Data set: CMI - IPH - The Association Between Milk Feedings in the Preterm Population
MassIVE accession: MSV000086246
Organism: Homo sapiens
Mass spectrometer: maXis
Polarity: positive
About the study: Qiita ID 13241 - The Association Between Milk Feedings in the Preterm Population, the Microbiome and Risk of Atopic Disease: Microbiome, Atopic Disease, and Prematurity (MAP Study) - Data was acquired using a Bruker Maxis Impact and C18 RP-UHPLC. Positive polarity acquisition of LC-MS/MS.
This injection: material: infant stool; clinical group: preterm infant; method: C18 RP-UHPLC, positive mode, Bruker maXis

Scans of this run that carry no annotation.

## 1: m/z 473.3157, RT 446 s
strong (>30%): 121.066 233.193 277.218 363.181 407.210 451.235 452.237 471.332
medium (5-30%): 165.093 408.212

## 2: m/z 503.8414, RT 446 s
strong (>30%): 501.382
medium (5-30%): 433.200
weak (<5%): 407.210 415.187 451.218

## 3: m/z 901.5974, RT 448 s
strong (>30%): 901.597
weak (<5%): 233.195 277.220 278.221 897.633 898.633

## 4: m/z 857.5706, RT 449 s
strong (>30%): 857.570
weak (<5%): 233.194 277.219 278.223 853.600 854.603

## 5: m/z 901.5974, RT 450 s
strong (>30%): 901.597
weak (<5%): 133.088 233.192 277.221 278.225 897.622 898.626 899.625

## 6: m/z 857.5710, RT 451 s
strong (>30%): 857.570
weak (<5%): 233.192 278.223 853.603 854.604

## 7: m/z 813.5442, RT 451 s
strong (>30%): 813.543
weak (<5%): 809.571 810.576 811.572

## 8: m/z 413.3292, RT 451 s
strong (>30%): 413.328
weak (<5%): 123.045 159.118 209.078 223.095 251.083 357.214 386.238 386.738 395.369

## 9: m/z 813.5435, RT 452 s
strong (>30%): 813.544
weak (<5%): 278.222 809.573 810.579

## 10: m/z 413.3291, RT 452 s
strong (>30%): 413.329
weak (<5%): 109.101 119.086 159.119 191.059 251.084 277.099 357.213 386.236 386.738

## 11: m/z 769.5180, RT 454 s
strong (>30%): 769.517
weak (<5%): 766.545

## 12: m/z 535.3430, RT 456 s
strong (>30%): 535.341
medium (5-30%): 121.066 407.209 451.236 532.333 532.834
weak (<5%): 277.220 495.262 532.397 533.336

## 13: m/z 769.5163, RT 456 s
strong (>30%): 769.517
weak (<5%): 278.222 766.547 767.543

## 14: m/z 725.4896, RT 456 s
strong (>30%): 725.490
weak (<5%): 722.520

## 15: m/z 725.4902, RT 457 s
strong (>30%): 725.490
weak (<5%): 722.521

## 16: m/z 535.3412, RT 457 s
strong (>30%): 535.341
medium (5-30%): 451.235 532.332 532.397 532.834
weak (<5%): 303.189 407.210 495.264 533.340 533.402

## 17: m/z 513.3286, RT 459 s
strong (>30%): 513.328
medium (5-30%): 121.066 407.209 451.237 510.319 510.821
weak (<5%): 233.193 363.183 495.262 511.327

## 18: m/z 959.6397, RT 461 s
strong (>30%): 959.640
weak (<5%): 165.093 233.191 234.196 277.219 278.223 955.687 956.689

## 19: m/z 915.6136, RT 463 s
strong (>30%): 915.613
weak (<5%): 233.193 234.196 277.220 278.222 912.659

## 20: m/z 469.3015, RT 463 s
strong (>30%): 466.794 469.300
medium (5-30%): 121.066 181.086 209.080 407.214 437.269 466.289 467.298
weak (<5%): 188.072

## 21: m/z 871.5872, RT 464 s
strong (>30%): 871.587
weak (<5%): 277.219 278.224

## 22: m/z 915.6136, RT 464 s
strong (>30%): 915.613
weak (<5%): 233.193 234.199 277.218 278.223 911.657 912.656

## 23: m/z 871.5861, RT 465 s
strong (>30%): 871.586
weak (<5%): 233.192 234.198 277.219 278.222

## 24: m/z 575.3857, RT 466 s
strong (>30%): 233.192 277.219 363.184 407.209 451.238 495.263
medium (5-30%): 121.067 408.212 452.239 573.411

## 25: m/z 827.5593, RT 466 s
strong (>30%): 827.560
weak (<5%): 277.220

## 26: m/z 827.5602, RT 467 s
strong (>30%): 827.560
weak (<5%): 233.194 277.219 278.224

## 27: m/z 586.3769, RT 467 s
strong (>30%): 586.376
medium (5-30%): 233.193 407.212 451.234 583.375
weak (<5%): 277.221 337.109 363.180 495.264 583.861

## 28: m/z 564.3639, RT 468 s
strong (>30%): 564.362
medium (5-30%): 407.208 451.235
weak (<5%): 121.066 147.080 233.193 363.184 495.260 561.353 561.855

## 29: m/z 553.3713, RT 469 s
strong (>30%): 121.065 233.191 363.183 407.209 451.236 495.264 550.388 551.389
medium (5-30%): 277.220 539.289

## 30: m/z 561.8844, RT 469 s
strong (>30%): 559.425
medium (5-30%): 121.066 123.043 233.191 277.221 363.183 407.210 451.236 495.265
weak (<5%): 89.062

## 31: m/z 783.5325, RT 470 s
strong (>30%): 783.533
weak (<5%): 184.075 277.221 781.480

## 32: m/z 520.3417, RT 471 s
strong (>30%): 520.336
medium (5-30%): 121.066 407.207 451.234 517.326
weak (<5%): 147.082 233.192 363.183 495.262 517.829

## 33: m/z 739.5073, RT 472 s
strong (>30%): 739.508
weak (<5%): 736.527

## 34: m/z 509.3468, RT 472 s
strong (>30%): 121.066 233.193 277.222 363.184 407.210 451.236 452.239 495.265
medium (5-30%): 165.092 408.214

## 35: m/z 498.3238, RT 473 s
strong (>30%): 498.323
medium (5-30%): 121.066 451.236 495.263 495.311 495.817
weak (<5%): 93.071 233.192 363.183 407.206

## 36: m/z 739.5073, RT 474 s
strong (>30%): 739.507
weak (<5%): 123.045 737.468

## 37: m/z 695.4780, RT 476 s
strong (>30%): 695.478
weak (<5%): 123.043 278.221 337.109 365.141 633.401 635.415 693.427

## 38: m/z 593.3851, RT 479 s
strong (>30%): 411.366 593.383
medium (5-30%): 233.192 407.209 412.371 451.233
weak (<5%): 121.066 165.093 495.259 590.440

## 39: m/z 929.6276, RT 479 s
strong (>30%): 929.627
weak (<5%): 123.043 137.060 197.081 209.080 233.192 234.198 277.219 278.224 337.206

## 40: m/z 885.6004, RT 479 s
strong (>30%): 885.600
weak (<5%): 233.191 277.217 278.222 337.206

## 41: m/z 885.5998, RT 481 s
strong (>30%): 885.601
weak (<5%): 123.041 181.087 233.193 277.218 278.224 337.207

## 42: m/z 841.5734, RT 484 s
strong (>30%): 841.573
weak (<5%): 165.093 277.223 278.223 425.292

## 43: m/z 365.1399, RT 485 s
strong (>30%): 365.139
medium (5-30%): 109.102 123.046 133.103 137.137 179.068 209.080 243.104 319.198 337.210

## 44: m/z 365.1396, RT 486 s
strong (>30%): 365.142
medium (5-30%): 105.035 243.102 307.163 337.208
weak (<5%): 209.081

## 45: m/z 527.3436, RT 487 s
strong (>30%): 527.342
medium (5-30%): 407.209 451.235
weak (<5%): 121.066 123.045 209.080 495.259 524.336 524.837 525.378

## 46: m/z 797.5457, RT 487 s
strong (>30%): 797.546
weak (<5%): 123.042 181.087 184.075 197.082 209.083 794.444 794.573 795.455 795.540

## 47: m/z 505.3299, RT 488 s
strong (>30%): 505.329
medium (5-30%): 121.065 233.192 407.209 451.233 502.317
weak (<5%): 93.071 123.042 147.082 363.184

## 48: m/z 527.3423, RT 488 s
strong (>30%): 527.342
medium (5-30%): 121.065 181.084 407.209 451.236 495.258 525.381
weak (<5%): 123.041 123.083 209.080

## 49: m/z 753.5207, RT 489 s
strong (>30%): 753.520
weak (<5%): 123.041 137.060 181.088 184.075 197.082 205.126 209.080 255.122 365.141

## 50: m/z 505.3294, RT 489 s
strong (>30%): 505.330
medium (5-30%): 121.066 407.210 451.234 502.317
weak (<5%): 165.092 277.220 363.180 502.817 503.373

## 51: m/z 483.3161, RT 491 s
strong (>30%): 483.314
medium (5-30%): 121.067 123.044 137.058 163.075 209.080 253.110 407.209 480.313 481.325

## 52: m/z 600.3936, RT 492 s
strong (>30%): 600.391
medium (5-30%): 121.066 123.042 407.209 495.260
weak (<5%): 135.081 163.077 209.081 363.181 451.231

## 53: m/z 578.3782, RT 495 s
strong (>30%): 578.376
medium (5-30%): 121.066 407.210 451.233 495.259
weak (<5%): 233.189 337.110 575.367 575.411 575.870

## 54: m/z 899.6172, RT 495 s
strong (>30%): 899.616
weak (<5%): 123.043 223.096 233.192 277.220 278.222 309.284 895.554 896.550 897.560

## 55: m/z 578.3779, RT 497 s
strong (>30%): 578.376
medium (5-30%): 121.066 123.044 137.060 181.083 283.266 335.180 337.106 575.418 576.369

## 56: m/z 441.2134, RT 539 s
strong (>30%): 439.360
medium (5-30%): 123.042 137.133 149.096 195.101 233.154
weak (<5%): 121.062 121.103 123.083 287.238

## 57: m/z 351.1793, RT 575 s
strong (>30%): 284.296 351.177
medium (5-30%): 60.046 179.105 181.084 235.094 237.110 291.161 293.139 349.193

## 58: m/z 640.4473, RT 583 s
strong (>30%): 640.448
medium (5-30%): 137.058
weak (<5%): 123.042 173.153 181.086 195.099 209.079 223.096 255.121 329.160

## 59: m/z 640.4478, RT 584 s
strong (>30%): 640.447
medium (5-30%): 123.041
weak (<5%): 137.057 173.152 181.085 195.099 197.079 209.079 237.111 365.137

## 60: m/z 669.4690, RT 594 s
strong (>30%): 669.469
medium (5-30%): 123.043 137.058
weak (<5%): 173.153 181.084 197.079 209.078 237.109 295.150 667.403
